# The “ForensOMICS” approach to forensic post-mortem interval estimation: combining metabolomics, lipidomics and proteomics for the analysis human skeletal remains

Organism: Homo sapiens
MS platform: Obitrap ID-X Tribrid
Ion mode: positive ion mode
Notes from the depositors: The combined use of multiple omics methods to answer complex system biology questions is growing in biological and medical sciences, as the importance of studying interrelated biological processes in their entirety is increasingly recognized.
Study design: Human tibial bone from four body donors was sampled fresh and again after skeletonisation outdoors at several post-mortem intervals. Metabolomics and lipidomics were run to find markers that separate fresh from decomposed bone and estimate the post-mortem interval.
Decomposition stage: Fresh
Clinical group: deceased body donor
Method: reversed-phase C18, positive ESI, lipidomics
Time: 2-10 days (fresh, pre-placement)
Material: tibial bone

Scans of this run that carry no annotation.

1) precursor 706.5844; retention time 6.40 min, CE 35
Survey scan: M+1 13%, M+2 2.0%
86.097=107 87.100=32 125.001=73 184.075=999 185.078=380 186.079=285 187.082=40 706.590=58

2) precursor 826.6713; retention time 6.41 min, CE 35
119.004=582 123.130=545 142.831=626 152.036=715 179.089=798 483.747=895 632.430=866 760.323=999

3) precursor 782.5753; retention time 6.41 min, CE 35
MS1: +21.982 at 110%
86.096=96 95.085=30 107.896=20 109.101=43 110.890=21 125.000=68 125.941=26 126.885=22 184.073=999 214.963=37 246.941=34 344.875=36 450.024=39 493.390=40 542.493=117 575.112=34 661.439=38 666.486=78 671.365=32 725.560=84 782.565=129

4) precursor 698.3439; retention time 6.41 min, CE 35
89.060=999 98.068=534 117.092=720 175.827=599 289.306=691 311.298=787 665.042=644

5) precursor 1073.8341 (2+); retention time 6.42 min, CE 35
173.462=406 184.073=161 198.089=127 198.967=45 264.269=127 280.263=250 346.014=52 364.024=60 418.204=79 444.218=38 462.799=170 502.499=555 503.502=200 520.509=381 521.511=80 540.306=39 638.421=66 652.438=144 653.437=50 656.433=67 682.448=210 683.452=60 693.011=81 693.514=122 722.549=722 723.050=684 723.552=133 806.439=147 807.445=54 814.080=74 814.582=127 865.514=619 866.516=262 1073.831=999 1359.008=46 1431.077=51

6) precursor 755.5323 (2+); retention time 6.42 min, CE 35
133.086=86 146.982=92 162.947=51 169.679=29 173.460=388 180.957=112 184.074=53 198.968=105 280.263=37 444.219=613 445.222=80 462.230=42 502.499=83 503.291=77 542.491=541 543.494=206 638.570=30 652.436=144 653.441=64 666.483=487 667.486=158 682.447=104 683.447=50 704.000=94 704.503=104 704.753=32 722.550=69 723.048=62 725.557=659 726.561=231 727.561=37 733.540=89 734.044=62 787.526=999 788.530=540 912.997=38

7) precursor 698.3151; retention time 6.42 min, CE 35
92.926=699 121.048=639 133.087=999 134.007=785 143.003=667 234.935=802 337.680=741 604.984=765 648.765=766

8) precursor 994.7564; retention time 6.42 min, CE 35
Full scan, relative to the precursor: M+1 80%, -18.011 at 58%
107.085=227 109.101=748 121.101=263 131.086=317 135.117=360 194.952=304 277.216=478 416.893=316 466.867=376 538.331=397 615.498=383 733.095=348 807.210=335 994.742=999

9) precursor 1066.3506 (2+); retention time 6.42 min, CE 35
173.459=134 184.074=999 185.077=37 502.498=28 542.491=397 543.495=123 666.484=389 667.487=114 703.575=215 704.578=72 725.557=547 726.560=194 1066.339=31 1406.139=47 1407.141=56 1428.121=207 1429.124=184 1430.124=47

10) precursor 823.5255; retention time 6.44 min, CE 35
95.085=30 109.101=52 146.982=98 184.073=187 208.777=22 263.221=22 277.217=23 277.895=21 297.232=20 303.673=21 323.325=23 353.662=25 493.389=42 494.394=73 502.500=33 506.356=44 524.368=36 542.491=636 600.506=22 616.498=29 618.516=23 666.484=431 666.549=27 703.583=24 725.557=999

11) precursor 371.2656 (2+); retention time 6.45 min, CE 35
86.096=34 104.107=48 111.044=36 129.055=62 129.525=28 138.530=31 145.791=22 147.065=45 154.942=27 172.953=23 173.460=331 175.173=23 180.957=106 184.073=40 198.968=266 215.781=22 216.978=56 228.132=31 234.630=29 236.254=28 239.142=45 240.030=54 243.637=50 258.041=36 258.219=25 264.269=192 268.264=37 282.044=27 329.121=26 362.260=447 362.762=93 371.265=999 418.203=80 540.447=93 577.407=28 726.816=27

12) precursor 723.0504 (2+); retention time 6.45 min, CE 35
173.455=32 173.465=65 184.073=398 185.077=51 198.968=29 203.047=20 256.264=17 264.269=89 280.264=162 281.267=25 346.013=39 418.204=19 444.219=21 462.798=60 463.300=36 502.499=290 503.501=102 520.509=155 521.512=59 638.421=26 639.427=15 652.436=59 653.445=22 656.432=24 682.447=121 683.451=42 693.010=139 693.512=169 694.013=36 723.048=999 806.437=51 807.445=19 865.511=255 866.513=107 867.514=16 1358.998=15
